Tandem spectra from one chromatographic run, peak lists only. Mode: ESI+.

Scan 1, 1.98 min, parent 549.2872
(104.1073, 5%)
(119.0850, 19%)
(120.0889, 7%)
(133.0641, 4%)
(263.1284, 5%)
(398.2057, 8%)
(489.2265, 8%)
(490.2417, 19%)
(532.2797, 100%)

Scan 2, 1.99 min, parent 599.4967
(59.0622, 4%)
(104.1087, 2%)
(111.0892, 3%)
(163.1110, 2%)
(179.1062, 3%)
(184.0702, 2%)
(219.1726, 20%)
(319.1954, 10%)
(470.2322, 15%)
(492.3334, 2%)
(510.3481, 9%)
(511.3618, 5%)
(512.3633, 8%)
(526.2935, 7%)
(531.2730, 3%)
(532.3416, 2%)
(564.3536, 2%)
(599.4910, 100%)

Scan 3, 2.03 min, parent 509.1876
(104.1083, 5%)
(105.1136, 3%)
(184.0708, 3%)
(223.0502, 10%)
(321.0201, 6%)
(323.0390, 4%)
(324.0402, 3%)
(327.1922, 4%)
(378.0894, 3%)
(379.1031, 8%)
(380.1000, 9%)
(397.0615, 8%)
(435.1656, 3%)
(436.1786, 5%)
(453.1282, 32%)
(492.2288, 19%)
(492.3685, 3%)
(509.1880, 100%)

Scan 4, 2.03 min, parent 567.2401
(59.0624, 14%)
(298.2329, 1%)
(319.1967, 2%)
(435.1705, 1%)
(447.3016, 1%)
(507.3087, 2%)
(508.2502, 1%)
(509.3896, 4%)
(510.3573, 2%)
(526.2457, 2%)
(531.4268, 2%)
(549.4550, 4%)
(550.4445, 2%)
(567.2410, 100%)

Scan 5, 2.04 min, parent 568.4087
(184.0730, 17%)
(492.3460, 6%)
(510.3567, 100%)

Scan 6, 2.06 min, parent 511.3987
(104.1069, 21%)
(105.1110, 6%)
(124.9985, 5%)
(184.0725, 100%)
(185.0754, 28%)
(328.2917, 7%)
(434.2744, 4%)
(455.1351, 46%)
(493.3479, 65%)
(509.7317, 5%)

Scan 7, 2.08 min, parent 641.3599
(111.0905, 41%)
(511.1812, 2%)
(581.3625, 7%)
(641.3576, 100%)

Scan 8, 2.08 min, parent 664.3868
(105.0708, 4%)
(259.1710, 4%)
(295.1132, 6%)
(407.2429, 4%)
(471.2385, 4%)
(517.2175, 10%)
(527.2965, 6%)
(535.2355, 12%)
(591.2811, 6%)
(647.3594, 86%)
(664.3881, 100%)

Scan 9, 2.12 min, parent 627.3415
(97.0758, 37%)
(139.1207, 9%)
(301.1421, 3%)
(568.4893, 2%)
(592.4698, 5%)
(610.4683, 2%)
(627.3399, 100%)

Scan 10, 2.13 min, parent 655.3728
(125.1064, 100%)
(167.1519, 12%)
(301.1443, 8%)
(301.1986, 5%)
(377.1091, 6%)
(535.3377, 9%)
(599.0921, 9%)
(619.4209, 16%)
(637.3182, 6%)
(638.3096, 12%)

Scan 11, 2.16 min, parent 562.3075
(74.0968, 31%)
(119.0880, 14%)
(133.0622, 8%)
(162.9541, 18%)
(397.2206, 6%)
(433.1525, 15%)
(452.1718, 13%)
(502.1361, 5%)
(502.2642, 8%)
(503.2551, 100%)
(521.2809, 7%)
(521.3535, 5%)
(527.3990, 5%)
(527.4287, 6%)
(531.2665, 35%)
(531.2932, 8%)
(545.3328, 9%)
(545.3888, 5%)

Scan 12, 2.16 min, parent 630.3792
(100.1129, 5%)
(119.0845, 4%)
(133.0639, 1%)
(133.0823, 1%)
(142.1303, 1%)
(263.1286, 2%)
(279.1311, 1%)
(297.2322, 1%)
(397.2008, 3%)
(415.2399, 1%)
(416.2570, 2%)
(417.2698, 2%)
(479.2385, 1%)
(531.2772, 19%)
(589.4010, 1%)
(613.4916, 1%)
(628.3555, 1%)
(630.3790, 100%)

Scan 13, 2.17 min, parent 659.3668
(87.0552, 7%)
(128.1168, 4%)
(129.1022, 61%)
(459.2838, 8%)
(460.2995, 5%)
(553.2537, 5%)
(599.3046, 7%)
(599.3599, 4%)
(599.3762, 3%)
(599.4722, 2%)
(600.3486, 3%)
(624.3880, 3%)
(657.2747, 3%)
(659.3735, 100%)

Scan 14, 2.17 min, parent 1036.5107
(397.2024, 6%)
(531.2762, 100%)
(548.3004, 54%)
(1036.5127, 66%)

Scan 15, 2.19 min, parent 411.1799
(133.0623, 43%)
(243.0951, 9%)
(277.0971, 8%)
(295.1913, 6%)
(296.1961, 6%)
(308.1456, 8%)
(310.1768, 58%)
(328.1766, 3%)
(351.1834, 3%)
(351.2047, 10%)
(351.2271, 26%)
(369.1787, 7%)
(370.1914, 11%)
(370.2295, 8%)
(375.3167, 4%)
(393.2699, 4%)
(393.3665, 6%)
(411.1853, 100%)

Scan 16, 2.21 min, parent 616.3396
(86.0725, 19%)
(335.2193, 7%)
(336.2250, 11%)
(337.2290, 9%)
(338.2413, 18%)
(557.1663, 17%)
(557.1863, 8%)
(575.4265, 7%)
(598.4767, 5%)
(614.4955, 7%)
(616.3429, 100%)

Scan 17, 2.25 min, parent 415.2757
(119.0842, 5%)
(295.1950, 100%)
(313.2057, 5%)
(355.2166, 27%)

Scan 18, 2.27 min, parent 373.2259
(59.0638, 4%)
(235.1464, 5%)
(264.2353, 4%)
(271.9384, 4%)
(284.2607, 8%)
(284.2721, 5%)
(295.1963, 100%)
(313.2058, 6%)
(313.2305, 4%)
(320.3018, 4%)
(332.2688, 7%)
(338.2878, 7%)
(338.3190, 14%)
(355.2176, 22%)
(355.2520, 9%)
(356.0990, 6%)
(356.2977, 13%)
(373.2228, 12%)

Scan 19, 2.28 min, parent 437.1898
(261.0413, 3%)
(295.1953, 57%)
(313.2054, 4%)
(336.2218, 6%)
(355.2155, 8%)
(355.2534, 2%)
(377.1327, 8%)
(377.1979, 53%)
(395.2150, 2%)
(396.2411, 3%)
(396.2805, 3%)
(437.1937, 100%)

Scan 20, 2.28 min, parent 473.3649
(59.0622, 16%)
(98.9724, 1%)
(216.1650, 1%)
(295.1933, 14%)
(313.2212, 1%)
(353.1517, 7%)
(353.2363, 3%)
(353.2574, 2%)
(354.2335, 1%)
(355.2106, 3%)
(355.2911, 1%)
(377.1945, 1%)
(413.2207, 3%)
(413.2603, 3%)
(413.2881, 3%)
(413.3018, 1%)
(455.3872, 1%)
(473.3608, 100%)

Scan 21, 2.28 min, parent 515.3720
(59.0602, 1%)
(237.1472, 1%)
(247.1673, 14%)
(265.1787, 13%)
(273.1812, 14%)
(291.1903, 6%)
(295.2386, 1%)
(411.1724, 2%)
(411.1895, 1%)
(444.4010, 1%)
(452.4169, 1%)
(455.1951, 3%)
(462.4141, 2%)
(497.3018, 1%)
(498.3669, 1%)
(498.4355, 1%)
(498.4515, 1%)
(515.3689, 100%)

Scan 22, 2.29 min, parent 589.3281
(59.0621, 11%)
(311.2560, 4%)
(531.2792, 1%)
(587.4548, 1%)
(589.3300, 100%)

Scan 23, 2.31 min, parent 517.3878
(215.1357, 3%)
(223.0555, 2%)
(237.1451, 8%)
(239.1654, 8%)
(241.2028, 1%)
(279.1098, 1%)
(297.1273, 2%)
(301.2250, 2%)
(321.2339, 3%)
(349.0656, 3%)
(353.1785, 3%)
(405.1228, 10%)
(461.1860, 29%)
(515.7610, 1%)
(517.3849, 100%)

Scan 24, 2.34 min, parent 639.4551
(331.1309, 2%)
(353.1757, 1%)
(361.2316, 1%)
(377.0951, 2%)
(433.1535, 1%)
(524.3718, 4%)
(566.2451, 1%)
(579.1307, 1%)
(579.2989, 1%)
(579.3757, 1%)
(579.4195, 1%)
(579.4789, 1%)
(583.2483, 2%)
(621.4160, 1%)
(621.4541, 2%)
(622.3167, 11%)
(622.3583, 1%)
(639.4587, 100%)

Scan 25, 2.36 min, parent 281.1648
(121.0273, 4%)
(149.0221, 59%)
(150.0252, 91%)
(151.0280, 100%)
(205.0895, 8%)
(206.0856, 8%)
(207.0914, 15%)
(281.1637, 28%)

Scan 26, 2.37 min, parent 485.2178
(205.0516, 2%)
(223.0514, 10%)
(271.2095, 5%)
(279.1219, 4%)
(282.2500, 2%)
(297.1284, 2%)
(305.2310, 13%)
(324.3303, 9%)
(327.2224, 5%)
(335.1850, 5%)
(361.1069, 2%)
(365.2565, 5%)
(365.2717, 3%)
(425.3174, 4%)
(427.3785, 4%)
(427.3968, 7%)
(429.1599, 33%)
(485.2225, 100%)

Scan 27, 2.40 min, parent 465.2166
(119.0856, 4%)
(220.1241, 33%)
(223.1490, 16%)
(225.0710, 6%)
(235.1482, 100%)
(236.1473, 5%)
(237.1644, 23%)
(281.1104, 8%)
(299.1243, 5%)
(313.1348, 8%)
(331.1461, 90%)
(361.1965, 5%)
(405.2217, 6%)
(405.3234, 4%)
(430.3351, 6%)

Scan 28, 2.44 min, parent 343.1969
(163.0702, 6%)
(301.1389, 8%)
(302.1470, 100%)
(325.2051, 9%)
(326.3110, 6%)

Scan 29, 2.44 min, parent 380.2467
(102.1283, 35%)
(170.9928, 7%)
(251.0472, 6%)
(321.2107, 100%)
(322.2134, 11%)
(339.1829, 27%)
(380.2494, 42%)

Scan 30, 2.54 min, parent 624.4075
(59.0616, 100%)
(104.1104, 15%)
(184.0802, 33%)
(461.2710, 73%)
(504.2868, 22%)
(553.4455, 46%)
(564.2057, 58%)
(589.4504, 35%)
(589.4915, 94%)
(606.4619, 12%)
(607.4355, 36%)

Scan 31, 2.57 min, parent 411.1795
(119.0902, 7%)
(128.9603, 5%)
(133.0633, 53%)
(195.1240, 7%)
(196.1329, 9%)
(197.1222, 27%)
(197.1332, 4%)
(198.1279, 11%)
(277.1143, 8%)
(309.2074, 8%)
(310.2194, 47%)
(351.1933, 15%)
(370.2253, 18%)
(393.3578, 9%)
(394.3207, 15%)
(394.3447, 23%)
(394.3684, 6%)
(411.1764, 100%)

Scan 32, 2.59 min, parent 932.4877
(581.2393, 13%)
(637.3073, 100%)
(654.3332, 44%)
(932.4880, 9%)

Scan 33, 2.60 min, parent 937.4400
(301.1404, 36%)
(659.2861, 92%)
(937.4418, 100%)

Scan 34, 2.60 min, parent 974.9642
(581.2432, 12%)
(637.3064, 100%)
(638.3063, 20%)
(639.3149, 6%)
(654.3303, 24%)
(659.2874, 70%)
(660.2859, 8%)
(974.9638, 83%)

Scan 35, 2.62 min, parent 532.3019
(119.0854, 100%)
(120.0884, 39%)
(133.0646, 19%)
(134.0684, 7%)
(236.1530, 5%)
(263.1305, 13%)
(264.1305, 11%)
(307.1196, 6%)
(308.1216, 6%)
(397.2031, 8%)
(398.2048, 22%)
(411.1822, 7%)
(412.1864, 16%)

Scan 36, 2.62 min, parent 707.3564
(71.0621, 19%)
(220.1795, 1%)
(429.3021, 1%)
(581.2178, 2%)
(637.2926, 2%)
(637.3194, 5%)
(638.3285, 2%)
(654.3337, 3%)
(656.7821, 1%)
(656.8110, 3%)
(659.2840, 1%)
(660.2753, 3%)
(707.3614, 100%)

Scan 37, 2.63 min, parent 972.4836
(581.2456, 17%)
(637.3088, 100%)
(638.3146, 16%)
(654.3363, 40%)
(655.3383, 4%)
(972.4879, 31%)

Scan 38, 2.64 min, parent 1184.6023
(397.2031, 5%)
(531.2763, 100%)
(548.3021, 13%)
(637.3082, 10%)
(654.3340, 4%)
(1184.6062, 63%)

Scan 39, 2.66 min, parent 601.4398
(71.0621, 10%)
(73.0695, 1%)
(89.0615, 2%)
(133.0955, 1%)
(177.1110, 2%)
(313.3096, 2%)
(321.2701, 1%)
(323.2601, 2%)
(323.2961, 1%)
(397.2328, 2%)
(416.2622, 1%)
(480.8073, 3%)
(541.3337, 1%)
(541.3963, 1%)
(583.4655, 4%)
(592.9313, 11%)
(593.4329, 2%)
(601.4460, 100%)

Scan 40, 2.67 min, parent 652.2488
(184.0702, 6%)
(635.2908, 100%)

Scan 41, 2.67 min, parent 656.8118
(525.1812, 6%)
(527.1888, 7%)
(581.2444, 21%)
(582.2513, 8%)
(583.2469, 38%)
(584.2562, 5%)
(637.3051, 77%)
(639.3127, 100%)
(640.3146, 21%)
(654.3372, 12%)
(656.8111, 28%)

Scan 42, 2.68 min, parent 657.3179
(528.1904, 5%)
(581.2427, 5%)
(582.2479, 5%)
(583.2510, 9%)
(584.2532, 27%)
(637.3038, 13%)
(638.3109, 11%)
(639.3145, 5%)
(640.3170, 100%)

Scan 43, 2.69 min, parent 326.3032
(59.0552, 5%)
(88.1090, 16%)
(98.9838, 11%)
(123.1151, 8%)
(152.0639, 11%)
(155.0301, 17%)
(159.1233, 6%)
(174.9873, 24%)
(175.1376, 15%)
(181.0148, 9%)
(251.0070, 7%)
(285.1665, 100%)
(291.2595, 16%)
(309.2338, 38%)
(309.2677, 24%)
(309.2798, 12%)

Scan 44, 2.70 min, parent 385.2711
(59.0631, 7%)
(324.3254, 8%)
(367.3264, 1%)
(368.3843, 4%)
(385.2676, 100%)

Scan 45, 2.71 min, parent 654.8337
(337.0252, 4%)
(393.0890, 4%)
(525.1812, 11%)
(526.1843, 4%)
(581.2444, 46%)
(582.2482, 19%)
(637.3073, 100%)
(638.3110, 64%)

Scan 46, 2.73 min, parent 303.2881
(59.0642, 49%)
(88.1148, 30%)
(89.0624, 56%)
(95.0846, 8%)
(107.0716, 85%)
(128.9541, 27%)
(131.0865, 27%)
(268.1984, 39%)
(285.1671, 100%)

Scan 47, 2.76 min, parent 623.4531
(89.0558, 2%)
(133.0820, 2%)
(177.1200, 4%)
(184.0712, 4%)
(221.1427, 3%)
(327.0821, 1%)
(441.2649, 2%)
(502.8161, 1%)
(519.1978, 2%)
(537.2888, 2%)
(563.3271, 5%)
(563.3472, 9%)
(588.4833, 2%)
(605.3854, 9%)
(605.4236, 2%)
(614.9385, 8%)
(614.9838, 2%)
(623.4561, 100%)

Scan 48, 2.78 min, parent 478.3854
(88.1124, 73%)
(167.9952, 7%)
(335.2535, 3%)
(346.3150, 9%)
(397.2924, 4%)
(443.3512, 11%)
(460.1887, 7%)
(460.2439, 5%)
(460.3921, 11%)
(460.4271, 4%)
(461.2558, 5%)
(478.3875, 100%)

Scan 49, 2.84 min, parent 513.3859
(59.0629, 2%)
(71.0877, 2%)
(89.0593, 3%)
(133.0847, 8%)
(177.1110, 5%)
(221.1373, 5%)
(240.2307, 2%)
(327.2054, 2%)
(328.2122, 2%)
(357.3360, 2%)
(384.2349, 7%)
(392.7476, 4%)
(496.3824, 4%)
(503.3207, 2%)
(504.8736, 40%)
(505.3680, 4%)
(505.3833, 2%)
(513.3925, 100%)

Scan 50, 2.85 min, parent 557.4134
(159.0792, 9%)
(160.0828, 4%)
(175.0148, 4%)
(231.0767, 4%)
(373.0991, 4%)
(374.1057, 4%)
(484.1954, 6%)
(540.2602, 100%)
(548.9026, 8%)

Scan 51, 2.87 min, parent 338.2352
(59.0626, 100%)
(60.0643, 15%)
(60.0832, 20%)
(149.0174, 5%)
(280.0982, 10%)
(303.2773, 4%)
(306.2563, 4%)
(321.2153, 4%)

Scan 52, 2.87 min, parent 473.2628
(59.0624, 13%)
(59.0852, 1%)
(88.1134, 3%)
(413.2683, 4%)
(420.4138, 1%)
(471.7406, 2%)
(473.2641, 100%)

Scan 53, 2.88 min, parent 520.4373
(81.0749, 4%)
(163.1438, 5%)
(184.0711, 5%)
(223.1659, 9%)
(239.1596, 7%)
(251.2080, 8%)
(279.2314, 22%)
(429.2035, 4%)
(444.3575, 9%)
(467.3844, 26%)
(467.4012, 9%)
(485.4072, 19%)
(501.7477, 5%)
(502.3403, 7%)
(503.2490, 7%)
(503.4127, 95%)
(520.4302, 100%)

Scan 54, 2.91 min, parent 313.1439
(91.0537, 55%)
(149.0222, 100%)
(205.0841, 33%)
(205.1034, 4%)
(295.3134, 5%)
(313.1480, 42%)

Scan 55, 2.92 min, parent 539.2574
(107.0481, 3%)
(115.0512, 1%)
(131.0497, 1%)
(131.0824, 2%)
(141.0715, 1%)
(144.0559, 2%)
(159.0796, 24%)
(175.0161, 7%)
(184.0759, 2%)
(231.0784, 4%)
(253.1233, 2%)
(483.1959, 13%)
(486.4108, 1%)
(504.3946, 2%)
(521.3807, 2%)
(522.4109, 1%)
(522.4378, 2%)
(539.2539, 100%)

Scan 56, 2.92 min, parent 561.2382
(279.2429, 1%)
(307.2690, 1%)
(445.3676, 1%)
(525.4478, 1%)
(543.4725, 3%)
(543.5049, 1%)
(561.2363, 100%)

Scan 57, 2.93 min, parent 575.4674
(149.0225, 18%)
(205.0848, 14%)
(206.0826, 4%)
(223.0469, 5%)
(265.2254, 4%)
(279.1630, 28%)
(280.1632, 25%)
(305.2504, 4%)
(335.1792, 5%)
(377.0943, 6%)
(403.3655, 3%)
(433.1537, 31%)
(433.3307, 8%)
(447.3552, 3%)
(521.4411, 10%)
(539.4496, 12%)
(557.4583, 36%)
(575.4645, 100%)

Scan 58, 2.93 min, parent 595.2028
(59.0617, 12%)
(299.2020, 7%)
(317.1135, 41%)
(319.2349, 11%)
(391.3543, 12%)
(405.3745, 16%)
(405.3841, 8%)
(524.4480, 25%)
(542.4557, 11%)
(542.4820, 18%)
(559.4534, 19%)
(559.4761, 28%)
(560.4755, 100%)
(560.5051, 7%)
(577.4832, 36%)
(578.4846, 73%)
(578.5227, 13%)
(595.2069, 67%)

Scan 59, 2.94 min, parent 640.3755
(81.0686, 1%)
(101.1097, 1%)
(102.1274, 13%)
(165.0844, 5%)
(204.1008, 2%)
(204.1099, 1%)
(362.3057, 2%)
(421.2487, 1%)
(421.2747, 3%)
(554.2449, 3%)
(582.2477, 1%)
(587.5293, 10%)
(605.5204, 13%)
(623.3687, 3%)
(623.5103, 8%)
(640.3793, 100%)

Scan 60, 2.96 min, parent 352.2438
(74.0983, 100%)
(335.2757, 7%)

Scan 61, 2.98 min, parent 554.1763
(207.0321, 8%)
(223.0633, 19%)
(266.9995, 15%)
(281.0531, 20%)
(297.0835, 4%)
(355.0708, 57%)
(371.1022, 100%)
(420.1886, 9%)
(537.1508, 11%)
(537.4388, 32%)
(554.1790, 31%)

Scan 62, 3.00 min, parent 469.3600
(59.0651, 5%)
(85.1028, 6%)
(133.0868, 16%)
(177.1085, 8%)
(241.1918, 5%)
(284.1761, 10%)
(340.2155, 10%)
(398.3607, 10%)
(406.3744, 15%)
(406.3916, 13%)
(415.2512, 7%)
(416.3665, 22%)
(416.3996, 9%)
(433.3999, 12%)
(434.3720, 24%)
(434.3995, 5%)
(460.8527, 46%)
(469.3606, 100%)

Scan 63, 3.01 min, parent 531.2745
(119.0850, 43%)
(133.0634, 9%)
(235.1461, 2%)
(263.1270, 7%)
(307.1186, 5%)
(397.2007, 11%)
(411.1808, 7%)
(531.2758, 100%)

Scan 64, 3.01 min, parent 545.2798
(183.0414, 13%)
(229.0017, 29%)
(379.1077, 11%)
(435.1706, 100%)
(545.2833, 55%)

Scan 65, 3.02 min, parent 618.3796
(88.0773, 2%)
(88.1124, 31%)
(119.0895, 2%)
(337.2343, 2%)
(435.1664, 4%)
(455.3487, 1%)
(531.2676, 5%)
(573.3179, 3%)
(618.3773, 100%)

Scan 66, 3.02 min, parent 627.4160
(219.1746, 100%)
(434.3826, 6%)
(610.4144, 9%)
(627.4212, 96%)

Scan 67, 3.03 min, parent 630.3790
(100.1136, 13%)
(119.0833, 6%)
(221.1811, 2%)
(235.1479, 2%)
(263.1163, 2%)
(411.1871, 2%)
(517.0009, 4%)
(531.2676, 44%)
(531.2911, 11%)
(613.3445, 10%)
(613.5159, 2%)
(630.3821, 100%)

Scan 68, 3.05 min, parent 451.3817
(59.0649, 9%)
(173.0733, 1%)
(283.2564, 3%)
(309.2132, 2%)
(365.2220, 2%)
(405.3652, 8%)
(405.3851, 4%)
(415.3474, 11%)
(416.2567, 8%)
(433.3682, 24%)
(433.4001, 6%)
(451.3790, 100%)

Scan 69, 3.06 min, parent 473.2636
(59.0623, 14%)
(88.1136, 13%)
(220.1752, 1%)
(413.2645, 2%)
(413.2820, 1%)
(438.4215, 1%)
(473.2658, 100%)

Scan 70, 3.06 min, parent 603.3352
(59.0628, 8%)
(228.9941, 1%)
(319.0907, 1%)
(323.2808, 16%)
(435.1443, 1%)
(435.1778, 8%)
(525.9054, 2%)
(543.3533, 3%)
(543.3721, 4%)
(545.2714, 2%)
(585.4789, 1%)
(603.3414, 100%)

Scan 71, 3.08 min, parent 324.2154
(86.0954, 27%)
(88.1075, 54%)
(123.0786, 16%)
(149.0237, 79%)
(205.0872, 31%)
(240.1411, 100%)
(242.2443, 33%)
(279.0980, 48%)
(279.1463, 12%)
(279.1664, 48%)
(282.1042, 36%)
(289.1793, 73%)
(307.1837, 13%)
(307.2101, 75%)

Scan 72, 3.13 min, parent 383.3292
(301.1417, 20%)
(323.2272, 100%)
(341.2379, 4%)
(383.3288, 93%)

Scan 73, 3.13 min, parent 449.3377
(59.0618, 30%)
(104.9923, 5%)
(117.0093, 4%)
(147.0210, 4%)
(243.0166, 15%)
(315.2288, 4%)
(348.2802, 3%)
(367.2832, 48%)
(389.2599, 18%)
(414.3516, 2%)
(417.1557, 3%)
(417.1723, 2%)
(449.3418, 100%)

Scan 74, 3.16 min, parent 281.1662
(121.0266, 4%)
(149.0219, 63%)
(150.0256, 85%)
(151.0278, 100%)
(206.0887, 6%)
(207.0901, 18%)
(281.1681, 26%)

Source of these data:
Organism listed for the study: Homo sapiens
Method: reversed-phase LC-MS QTOF positive mode
Clinical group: Pre-diabetic
Neuropathy: Neuropathy
Project: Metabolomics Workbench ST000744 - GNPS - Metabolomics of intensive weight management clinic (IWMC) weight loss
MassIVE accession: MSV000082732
